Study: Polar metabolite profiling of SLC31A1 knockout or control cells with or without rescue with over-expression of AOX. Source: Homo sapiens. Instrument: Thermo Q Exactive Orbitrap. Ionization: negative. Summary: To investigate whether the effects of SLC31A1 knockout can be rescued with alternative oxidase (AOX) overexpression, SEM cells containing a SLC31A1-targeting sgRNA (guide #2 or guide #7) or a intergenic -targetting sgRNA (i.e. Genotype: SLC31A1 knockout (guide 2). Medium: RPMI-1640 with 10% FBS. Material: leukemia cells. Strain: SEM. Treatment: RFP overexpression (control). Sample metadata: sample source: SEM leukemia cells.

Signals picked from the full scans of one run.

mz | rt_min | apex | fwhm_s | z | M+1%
247.063 | 7.76 | 1.6e5 | 7 | - | -
372.079 | 7.76 | 1.5e5 | 13 | - | -
352.058 | 7.76 | 1.3e5 | 10 | - | -
339.057 | 7.76 | 1.2e5 | 6 | - | -
397.063 | 7.76 | 1.2e5 | 14 | - | -
535.054 | 7.76 | 1.1e5 | 9 | - | -
112.999 | 7.76 | 1.1e5 | 9 | - | -
128.983 | 7.76 | 1.0e5 | 7 | - | -
170.010 | 7.76 | 9.7e4 | 6 | - | -
275.022 | 7.76 | 9.0e4 | 4 | - | -
152.996 | 7.76 | 8.4e4 | 8 | - | -
366.073 | 7.78 | 7.4e5 | 7 | - | -
267.072 | 7.78 | 2.3e5 | 13 | - | -
349.040 | 7.78 | 1.4e6 | 15 | 1 | 18
328.061 | 7.78 | 1.1e6 | 9 | - | -
291.053 | 7.78 | 9.5e5 | 12 | - | -
446.991 | 7.78 | 6.0e5 | 8 | 1 | 20
189.004 | 7.78 | 3.2e5 | 37 | - | -
163.009 | 7.78 | 2.8e5 | 7 | - | -
290.057 | 7.78 | 2.2e5 | 12 | - | -
230.067 | 7.78 | 1.8e5 | 22 | - | -
338.051 | 7.78 | 1.7e5 | 5 | - | -
441.090 | 7.78 | 1.4e5 | 28 | - | -
365.084 | 7.78 | 1.4e5 | 9 | - | -
116.983 | 7.78 | 1.3e5 | 21 | - | -
163.043 | 7.78 | 1.2e5 | 7 | - | -
83.762 | 7.78 | 1.1e5 | 7 | - | -
383.084 | 7.78 | 1.1e5 | 7 | - | -
279.072 | 7.78 | 9.9e4 | 10 | - | -
423.079 | 7.78 | 9.8e4 | 10 | - | -
142.051 | 7.78 | 9.8e4 | 7 | - | -
337.048 | 7.81 | 1.2e6 | 12 | - | -
201.052 | 7.81 | 9.4e5 | 13 | - | -
515.035 | 7.81 | 4.4e5 | 7 | - | -
167.021 | 7.81 | 4.1e5 | 10 | - | -
329.063 | 7.81 | 2.8e5 | 8 | - | -
220.984 | 7.81 | 2.2e5 | 12 | - | -
365.014 | 7.81 | 2.1e5 | 12 | 1 | 9
127.021 | 7.81 | 1.4e5 | 6 | - | -
231.032 | 7.81 | 1.3e5 | 6 | - | -
394.009 | 7.81 | 1.2e5 | 16 | - | -
85.009 | 7.81 | 1.1e5 | 6 | - | -
280.984 | 7.81 | 9.4e4 | 4 | - | -
371.011 | 7.81 | 9.2e4 | 7 | - | -
543.031 | 7.81 | 8.0e4 | 6 | - | -
185.010 | 7.83 | 1.2e6 | 16 | - | -
228.994 | 7.83 | 9.2e5 | 27 | - | -
211.002 | 7.83 | 8.5e5 | 10 | - | -
354.069 | 7.83 | 3.1e5 | 12 | - | -
124.988 | 7.83 | 2.8e5 | 22 | - | -
370.017 | 7.83 | 2.7e5 | 7 | - | -
365.073 | 7.83 | 1.4e5 | 7 | - | -
381.067 | 7.83 | 1.4e5 | 6 | - | -
368.089 | 7.83 | 1.2e5 | 4 | - | -
349.058 | 7.83 | 1.2e5 | 10 | - | -
222.981 | 7.83 | 1.1e5 | 3 | - | -
449.007 | 7.83 | 1.1e5 | 4 | - | -
393.068 | 7.83 | 1.0e5 | 6 | - | -
436.081 | 7.83 | 7.9e4 | 3 | - | -
419.997 | 7.83 | 7.7e4 | 6 | - | -
263.058 | 7.86 | 1.1e6 | 6 | 1 | 4
219.051 | 7.86 | 9.3e5 | 21 | - | -
196.055 | 7.86 | 7.9e5 | 15 | - | -
249.043 | 7.86 | 4.9e5 | 9 | - | -
369.086 | 7.86 | 4.0e5 | 7 | - | -
371.030 | 7.86 | 3.4e5 | 6 | - | -
418.996 | 7.86 | 3.4e5 | 9 | - | -
293.069 | 7.86 | 3.1e5 | 6 | - | -
160.025 | 7.86 | 2.0e5 | 13 | - | -
292.068 | 7.86 | 2.0e5 | 48 | - | -
321.064 | 7.86 | 1.4e5 | 7 | - | -
381.080 | 7.86 | 1.3e5 | 4 | - | -
248.047 | 7.86 | 1.3e5 | 7 | - | -
516.038 | 7.86 | 1.2e5 | 6 | - | -
325.060 | 7.86 | 1.1e5 | 4 | - | -
237.062 | 7.86 | 1.0e5 | 7 | - | -
260.050 | 7.86 | 9.6e4 | 4 | - | -
443.104 | 7.86 | 9.5e4 | 4 | - | -
562.069 | 7.86 | 9.3e4 | 4 | - | -
341.019 | 7.88 | 1.5e6 | 7 | 1 | 8
329.073 | 7.88 | 1.2e6 | 7 | 1 | 15
338.078 | 7.88 | 5.8e5 | 7 | - | -
487.040 | 7.88 | 5.1e5 | 6 | 1 | 34
299.062 | 7.88 | 1.6e6 | 7 | - | -
163.032 | 7.88 | 1.5e6 | 9 | - | -
310.067 | 7.88 | 9.1e5 | 7 | - | -
343.035 | 7.88 | 3.0e5 | 6 | - | -
229.977 | 7.88 | 2.8e5 | 16 | - | -
248.078 | 7.88 | 1.8e5 | 9 | - | -
322.994 | 7.88 | 1.8e5 | 7 | - | -
347.062 | 7.88 | 1.4e5 | 7 | - | -
317.994 | 7.88 | 1.1e5 | 9 | - | -
421.013 | 7.88 | 9.5e4 | 4 | - | -
271.067 | 7.91 | 1.5e6 | 6 | - | -
71.014 | 7.91 | 1.3e6 | 12 | - | -
316.991 | 7.91 | 7.6e5 | 9 | - | -
133.014 | 7.91 | 4.6e5 | 33 | - | -
323.009 | 7.91 | 4.6e5 | 7 | - | -
459.045 | 7.91 | 3.5e5 | 6 | - | -
127.999 | 7.91 | 3.2e5 | 6 | - | -
